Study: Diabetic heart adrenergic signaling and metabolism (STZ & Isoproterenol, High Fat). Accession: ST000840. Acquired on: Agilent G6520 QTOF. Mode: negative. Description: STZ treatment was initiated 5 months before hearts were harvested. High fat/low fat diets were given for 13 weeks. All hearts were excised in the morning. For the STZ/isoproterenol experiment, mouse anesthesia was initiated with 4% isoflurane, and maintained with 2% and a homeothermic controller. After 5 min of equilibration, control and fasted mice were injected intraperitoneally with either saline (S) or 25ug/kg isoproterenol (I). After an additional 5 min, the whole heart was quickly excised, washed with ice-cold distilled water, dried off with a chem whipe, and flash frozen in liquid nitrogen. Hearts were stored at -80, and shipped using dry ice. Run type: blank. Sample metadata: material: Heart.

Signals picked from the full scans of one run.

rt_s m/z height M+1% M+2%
2061 180.987 5.8e2 - -
2062 256.236 6.7e2 - -
2063 465.128 9.2e2 - -
2063 727.530 5.6e2 - -
2064 312.910 1.1e3 - -
2064 271.103 6.0e2 - -
2064 280.985 5.6e2 - -
2067 138.941 6.5e2 - -
2069 233.046 1.0e3 - -
2070 263.006 9.0e2 - -
2070 392.292 7.9e2 - -
2071 152.938 5.4e2 - -
2072 284.268 7.0e2 - -
2072 302.927 5.8e2 - -
2073 195.907 5.9e2 - -
2074 162.840 5.6e2 - -
2077 176.901 6.8e2 - -
2077 877.947 5.2e2 - -
2078 177.043 8.2e2 - -
2079 312.908 9.6e2 - -
2080 330.977 6.9e2 - -
2081 691.982 5.8e2 - -
2086 318.878 5.2e2 - -
2087 289.063 1.0e3 - -
2087 316.883 7.2e2 - -
2087 227.204 7.2e2 - -
2088 197.806 7.4e2 - -
2088 256.237 6.7e2 - -
2089 177.040 7.6e2 - -
2089 613.902 5.3e2 - -
2090 176.897 7.0e2 - -
2091 329.287 5.7e2 - -
2092 275.108 1.1e3 - -
2093 828.999 7.6e2 - -
2095 135.895 6.3e2 - -
2097 332.273 6.7e2 - -
